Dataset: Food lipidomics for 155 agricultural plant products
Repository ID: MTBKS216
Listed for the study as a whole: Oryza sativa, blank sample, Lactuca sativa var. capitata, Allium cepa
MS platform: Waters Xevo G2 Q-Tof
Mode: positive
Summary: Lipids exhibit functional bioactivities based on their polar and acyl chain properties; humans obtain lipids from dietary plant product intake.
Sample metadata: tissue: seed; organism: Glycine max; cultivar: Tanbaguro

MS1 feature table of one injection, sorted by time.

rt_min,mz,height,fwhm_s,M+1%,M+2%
12.28,309.2252,6.7e2,1,-,-
12.28,229.1439,6.1e2,5,-,-
12.29,213.1132,5.7e2,6,-,-
12.29,183.1025,1.1e3,12,-,-
12.29,253.2189,6.1e2,2,-,-
12.30,877.8100,5.7e2,2,-,-
12.30,420.3186,1.5e3,13,-,-
12.30,894.7556,1.1e3,7,-,-
12.30,151.0976,1.1e3,6,-,-
12.30,371.3035,7.9e2,3,-,-
12.31,899.7882,1.5e3,5,-,-
12.31,193.1449,1.5e3,11,-,-
12.31,421.3302,6.8e2,3,-,-
12.31,309.2290,5.5e2,6,-,-
12.32,872.7683,1.7e3,4,-,-
12.32,822.7527,7.2e2,2,-,-
12.32,436.3407,6.2e2,3,-,-
12.32,714.5060,8.6e2,3,-,-
12.33,107.0706,8.5e2,2,-,-
12.33,207.1620,5.7e2,2,-,-
12.33,185.1209,5.5e2,2,-,-
12.33,227.1248,7.7e2,2,-,-
12.33,102.0915,6.9e2,2,-,-
12.34,229.1460,5.5e2,3,-,-
12.34,371.3127,1.1e3,5,-,-
12.35,477.3672,6.4e2,3,-,-
12.35,427.3767,2.0e3,12,34,-
12.35,874.7708,1.2e3,2,60,-
12.35,227.1306,9.5e2,3,-,-
12.35,875.7940,8.7e2,3,-,-
12.36,253.1847,6.0e2,3,-,-
12.36,169.0847,1.2e3,7,-,-
12.36,903.8060,9.4e2,2,-,-
12.36,449.3359,8.4e2,2,-,-
12.36,873.7840,7.5e2,2,-,-
12.37,413.2709,7.7e2,2,-,-
12.37,451.3451,6.5e2,1,-,-
12.37,190.9596,1.4e3,2,-,-
12.37,171.1507,9.3e2,2,-,-
12.38,399.3479,1.1e3,1,-,-
12.38,157.0848,7.4e2,6,-,-
12.38,213.1127,6.7e2,2,-,-
12.38,393.2914,6.4e2,6,-,-
12.39,413.2629,7.1e2,4,-,-
12.39,255.1608,5.6e2,3,-,-
12.39,848.7687,5.6e2,5,-,-
12.39,188.9587,1.5e3,12,-,-
12.39,874.7853,1.3e3,8,-,-
12.39,155.1075,7.7e2,3,-,-
12.39,169.0914,6.9e2,2,-,-
12.39,157.1308,6.0e2,1,-,-
12.40,444.4104,8.6e2,2,-,-
12.40,205.0861,6.7e2,2,-,-
12.40,253.1789,6.2e2,3,-,-
12.40,894.7570,2.0e3,1,37,-
12.40,897.7848,2.0e3,2,-,-
12.40,209.1205,1.3e3,2,-,-
12.40,875.7871,1.3e3,1,-,-
12.40,876.7985,1.2e3,1,-,-
12.40,937.7898,6.2e2,3,-,-
12.40,901.8298,6.0e2,2,-,-
12.41,211.1317,1.0e3,4,-,-
12.41,420.3220,1.5e3,1,-,-
12.41,449.3418,9.2e2,7,-,-
12.41,171.1492,9.1e2,3,-,-
12.42,939.8165,6.8e2,2,-,-
12.42,151.0976,1.0e3,6,-,-
12.43,169.0867,8.9e2,2,-,-
12.43,690.5112,7.7e2,4,-,-
12.43,215.1260,6.0e2,1,-,-
12.43,185.1174,6.5e2,3,-,-
12.43,167.1086,5.6e2,3,-,-
12.43,111.0918,5.5e2,3,-,-
12.44,714.4958,8.9e2,4,-,-
12.44,267.1392,8.0e2,1,-,-
12.45,371.3139,1.5e3,7,-,-
12.46,205.0888,6.1e2,4,-,-
12.46,899.7854,1.5e3,3,-,-
12.46,169.0856,9.4e2,3,-,-
12.46,714.5078,8.0e2,4,-,-
12.46,185.1200,6.1e2,2,-,-
12.46,241.1417,5.6e2,3,-,-
12.47,251.1857,1.8e3,17,-,-
12.47,897.7640,1.1e3,4,-,-
12.47,901.7924,1.1e3,5,-,-
12.47,904.8256,6.8e2,4,-,-
12.47,129.1019,1.4e3,9,-,-
12.48,903.8270,6.0e2,6,-,-
12.48,163.1349,6.3e2,2,-,-
12.49,413.2663,9.3e2,7,-,-
12.49,309.2276,6.4e2,5,-,-
12.49,156.1366,5.7e2,3,-,-
12.49,433.3139,5.5e2,2,-,-
12.49,900.8070,1.2e3,2,-,-
12.49,876.8036,8.4e2,2,-,-
12.49,157.0863,6.2e2,1,-,-
12.49,117.0898,6.1e2,4,-,-
12.49,229.1421,6.9e2,3,-,-
12.49,485.4305,6.4e2,4,-,-
12.49,207.1576,5.4e2,3,-,-
